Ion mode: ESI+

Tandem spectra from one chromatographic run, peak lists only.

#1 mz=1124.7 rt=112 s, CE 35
strong (>30%): 1065.6 1066.7
medium (5-30%): 1105.7 1106.7 994.6 995.7
weak (<5%): 1038.7

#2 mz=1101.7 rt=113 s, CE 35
strong (>30%): 665.3 647.4
medium (5-30%): 1083.5 1043.4 485.3 607.3 891.5 486.3 892.4 970.5 504.4
weak (<5%): 339.3

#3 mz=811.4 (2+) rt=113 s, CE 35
strong (>30%): 736.7 680.2 737.5
medium (5-30%): 788.3 1165.6 666.4 681.0 1164.5 722.8 1066.4 789.0 1166.7 1222.6 995.4 793.6 723.6
weak (<5%): 728.5 1065.6

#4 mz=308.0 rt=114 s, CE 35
strong (>30%): 280.0 244.0 265.9
medium (5-30%): 202.1 245.0 175.1 208.1 209.2

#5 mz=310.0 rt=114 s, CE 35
strong (>30%): 282.1 246.1 267.9 244.0
medium (5-30%): 204.0 202.0 245.2 247.2 281.4 177.0 209.1 208.0

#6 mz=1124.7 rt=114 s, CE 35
strong (>30%): 1066.6 1065.7
medium (5-30%): 1106.6 1105.7 995.6 994.6
weak (<5%): 1038.6

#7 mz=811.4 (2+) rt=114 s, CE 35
strong (>30%): 737.0 736.3 680.1
medium (5-30%): 788.1 1164.5 722.7 666.1 1165.5 793.6 1065.5 681.0 1221.5 1066.5 1222.6 728.1 789.0 994.5 1166.5 802.1
weak (<5%): 801.4 723.5

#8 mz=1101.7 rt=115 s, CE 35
strong (>30%): 665.3
medium (5-30%): 1083.6 647.3 1043.6 485.3 607.2 486.2 891.4 504.3 892.4
weak (<5%): 970.4 988.6

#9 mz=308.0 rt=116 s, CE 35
strong (>30%): 280.0 244.0 266.0
medium (5-30%): 202.0 245.0 209.1 208.2 175.0

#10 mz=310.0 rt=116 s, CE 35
strong (>30%): 282.0 246.0 268.0
medium (5-30%): 244.0 204.0 245.0 202.1 281.3 247.2 209.2 177.0
weak (<5%): 208.1

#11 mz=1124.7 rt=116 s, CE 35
strong (>30%): 1066.6 1065.6
medium (5-30%): 1105.7 1106.6 995.6 994.6

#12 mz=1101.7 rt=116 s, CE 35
strong (>30%): 665.2 647.4
medium (5-30%): 1083.7 485.3 1043.6 486.3 891.4 607.1 892.4
weak (<5%): 970.4

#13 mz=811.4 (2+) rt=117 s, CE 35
strong (>30%): 736.6 680.1
medium (5-30%): 737.5 788.1 722.6 1165.6 680.9 1164.5 793.2 1065.5 666.4 801.7 1066.5 1221.6 665.8
weak (<5%): 1222.6 727.7

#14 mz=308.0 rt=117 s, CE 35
strong (>30%): 280.0 244.1 265.9
medium (5-30%): 202.1 245.1 209.1 175.1 208.1

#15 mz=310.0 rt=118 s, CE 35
strong (>30%): 282.0 246.1 267.9 244.1
medium (5-30%): 204.1 202.1 247.1 245.1 177.0
weak (<5%): 208.1 211.0 209.1

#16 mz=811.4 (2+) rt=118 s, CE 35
strong (>30%): 736.7 680.2
medium (5-30%): 737.4 1165.5 788.3 681.0 666.6 722.7 728.0 1164.4 793.7 1066.5 1065.4
weak (<5%): 801.8 789.1 1221.7 1222.6 1166.6

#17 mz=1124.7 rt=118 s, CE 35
strong (>30%): 1066.6 1065.7
medium (5-30%): 1106.6 1105.7 995.5
weak (<5%): 1038.7 994.6

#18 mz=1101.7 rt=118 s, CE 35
strong (>30%): 665.2 1083.6 647.3
medium (5-30%): 1043.5 485.3 607.3 891.4 892.4 486.2 970.5
weak (<5%): 988.4 1073.4 745.4

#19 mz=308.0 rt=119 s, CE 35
strong (>30%): 280.0 244.0 266.0
medium (5-30%): 202.0 245.1 175.0 209.2 208.1

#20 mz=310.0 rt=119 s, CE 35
strong (>30%): 282.0 246.0 267.9
medium (5-30%): 244.0 204.1 202.0 247.1 245.1 177.1 208.2
weak (<5%): 209.2

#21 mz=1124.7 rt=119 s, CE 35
strong (>30%): 1066.6 1065.7
medium (5-30%): 1106.6 1105.7 995.6
weak (<5%): 994.5

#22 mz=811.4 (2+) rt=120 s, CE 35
strong (>30%): 736.6 680.5
medium (5-30%): 679.8 737.5 1164.5 722.7 788.5 1165.6 666.1 787.9 1065.5 793.3 1221.5 801.9 1222.5
weak (<5%): 1066.5 794.0

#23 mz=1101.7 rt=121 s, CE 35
strong (>30%): 665.3 1083.7 647.3
medium (5-30%): 485.3 1043.4 607.3 486.2 891.4 892.2 504.3 970.5 339.3

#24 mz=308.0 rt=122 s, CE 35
strong (>30%): 280.0 244.1 265.9
medium (5-30%): 202.0 245.1 209.2 175.1 208.1
weak (<5%): 180.2

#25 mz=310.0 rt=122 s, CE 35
strong (>30%): 281.9 246.1 267.9
medium (5-30%): 244.1 203.9 247.1 202.1 209.2 245.1 177.0
weak (<5%): 208.1 210.2 240.1

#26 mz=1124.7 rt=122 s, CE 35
strong (>30%): 1066.6 1065.7
medium (5-30%): 1106.6 1105.6 995.6

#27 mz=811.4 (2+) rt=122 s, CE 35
strong (>30%): 736.6 680.1
medium (5-30%): 788.2 737.4 1165.6 1164.5 723.1 680.9 666.5 793.2 789.0 1221.5 665.8 1222.6 1065.5 722.3
weak (<5%): 728.6 793.9 1066.5

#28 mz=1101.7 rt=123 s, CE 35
strong (>30%): 665.2
medium (5-30%): 647.3 1083.5 485.3 1043.4 607.3 486.2 970.4 891.4
weak (<5%): 892.5 598.4

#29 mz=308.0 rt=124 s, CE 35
strong (>30%): 280.0 244.1 266.0
medium (5-30%): 202.1 245.1 209.1 175.0 208.1
weak (<5%): 180.1

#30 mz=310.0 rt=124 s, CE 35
strong (>30%): 282.0 246.0 268.0
medium (5-30%): 244.1 203.9 202.0 247.1 245.2 209.1 176.9
weak (<5%): 208.1
